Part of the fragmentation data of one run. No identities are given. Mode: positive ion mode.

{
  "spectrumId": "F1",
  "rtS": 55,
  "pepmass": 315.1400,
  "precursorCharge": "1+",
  "mzs": [105.034,149.060,150.063,297.131,315.141],
  "intensities": [17.2,100.0,10.1,2.8,26.9]
}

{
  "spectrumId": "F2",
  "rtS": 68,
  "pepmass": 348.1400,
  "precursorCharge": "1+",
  "mzs": [83.049,97.028,123.044,127.076,139.039,147.045,151.039,152.043,165.055,181.050,193.050,267.160,303.086,304.090],
  "intensities": [5.5,3.5,14.1,3.7,9.5,5.0,75.0,4.6,8.0,10.1,4.1,5.1,100.0,20.0]
}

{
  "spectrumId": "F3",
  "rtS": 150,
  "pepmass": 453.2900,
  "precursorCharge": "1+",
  "mzs": [81.070,95.086,99.044,107.086,109.065,111.080,123.081,125.096,137.060,151.076,189.112,227.128,245.138,453.288],
  "intensities": [3.0,3.1,4.6,3.3,3.9,3.6,4.5,6.4,3.0,4.1,3.5,3.0,6.6,100.0]
}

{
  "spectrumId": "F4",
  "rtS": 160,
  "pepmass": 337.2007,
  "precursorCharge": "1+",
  "mzs": [81.070,93.070,95.049,95.086,99.044,107.086,109.065,123.081,125.096,143.107,149.096,277.143,319.153,337.199],
  "intensities": [5.2,4.8,5.3,5.9,7.9,7.7,8.3,6.3,10.5,6.3,4.9,5.0,5.1,100.0]
}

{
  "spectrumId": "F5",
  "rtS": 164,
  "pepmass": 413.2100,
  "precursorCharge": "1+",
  "mzs": [95.049,95.086,99.044,107.086,109.065,123.081,125.096,127.076,153.091,183.102,197.079,209.117,211.095,413.215],
  "intensities": [7.3,6.8,14.9,8.3,8.3,9.3,14.0,7.6,6.7,7.1,12.1,7.9,9.0,100.0]
}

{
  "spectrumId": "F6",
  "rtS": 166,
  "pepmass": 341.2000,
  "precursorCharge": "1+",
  "mzs": [71.050,81.070,93.070,95.086,99.044,107.086,109.065,123.081,125.096,127.112,135.081,153.091,155.107,305.174],
  "intensities": [63.5,59.7,57.0,60.9,100.0,67.7,66.0,59.3,70.1,93.8,78.1,84.9,94.3,58.1]
}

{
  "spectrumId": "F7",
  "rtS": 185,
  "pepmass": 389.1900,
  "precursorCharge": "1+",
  "mzs": [81.070,93.070,95.086,97.065,99.044,107.086,109.065,109.101,121.102,123.081,125.096,153.091,183.102,389.193],
  "intensities": [18.3,13.4,18.5,12.4,17.2,19.6,13.6,14.6,11.9,17.5,28.6,12.2,16.3,100.0]
}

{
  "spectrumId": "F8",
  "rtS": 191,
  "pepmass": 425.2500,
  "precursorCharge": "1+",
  "mzs": [81.070,83.049,93.070,95.086,99.044,101.060,107.086,109.065,123.081,125.096,163.112,165.091,183.102,209.116],
  "intensities": [53.4,49.2,49.6,60.6,91.8,100.0,61.4,58.8,60.0,69.6,42.7,46.6,50.2,72.6]
}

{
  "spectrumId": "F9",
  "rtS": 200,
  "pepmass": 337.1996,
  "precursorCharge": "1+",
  "mzs": [71.086,81.070,85.065,93.070,95.086,99.044,99.081,107.086,123.081,125.096,179.107,209.079,319.190,337.198],
  "intensities": [8.3,8.8,9.1,8.0,11.3,8.3,10.5,14.4,9.5,11.2,7.6,14.9,8.4,100.0]
}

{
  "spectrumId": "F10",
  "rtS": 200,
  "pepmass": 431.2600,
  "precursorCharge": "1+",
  "mzs": [71.049,81.070,93.070,95.086,97.065,99.044,107.086,109.101,121.101,123.081,125.096,127.112,133.101,227.128],
  "intensities": [43.8,60.6,62.9,73.6,47.4,100.0,66.8,66.7,43.5,50.5,97.3,44.3,41.6,68.2]
}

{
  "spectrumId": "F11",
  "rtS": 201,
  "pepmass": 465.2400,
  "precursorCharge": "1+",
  "mzs": [81.070,93.070,95.049,95.086,99.044,107.086,109.065,109.101,123.042,123.081,125.096,135.081,165.091,465.243],
  "intensities": [9.2,7.7,6.8,9.8,10.3,9.9,8.3,6.8,7.5,8.0,12.8,6.4,7.4,100.0]
}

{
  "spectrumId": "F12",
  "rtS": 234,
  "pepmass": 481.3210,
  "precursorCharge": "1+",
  "mzs": [81.070,93.070,95.049,95.086,99.044,99.081,107.086,109.065,109.101,121.101,123.081,125.096,149.096,481.318],
  "intensities": [11.7,11.1,8.3,18.7,10.9,9.5,12.7,11.0,10.0,9.4,12.1,11.7,8.1,100.0]
}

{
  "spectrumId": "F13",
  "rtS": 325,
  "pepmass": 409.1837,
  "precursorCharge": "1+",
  "mzs": [55.055,57.070,59.991,89.042,116.053,117.057,128.144,172.116,173.119,204.088,257.045],
  "intensities": [4.4,42.4,18.1,4.1,74.9,3.1,2.8,100.0,10.0,19.2,2.6]
}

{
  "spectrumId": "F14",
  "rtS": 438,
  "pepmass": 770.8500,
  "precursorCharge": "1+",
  "mzs": [90.977,158.964,226.952,294.938,362.927,430.915],
  "intensities": [50.9,52.5,100.0,2.5,11.8,3.6]
}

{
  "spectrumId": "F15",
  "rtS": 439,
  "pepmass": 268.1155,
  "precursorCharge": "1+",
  "mzs": [73.029,87.044,90.977,98.984,101.060,132.987,158.964,172.097,173.101,186.113,187.116,194.079,208.095,268.115],
  "intensities": [3.7,50.7,64.0,6.9,62.5,6.4,14.3,75.0,6.9,100.0,10.0,4.7,5.2,23.2]
}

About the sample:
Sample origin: Homo sapiens
Instrument: Q Exactive
Sample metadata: time: day 2; material: arm skin swab; extract: ethanol-water (9:1); method: C18 reverse phase, positive ESI, Q Exactive
Repository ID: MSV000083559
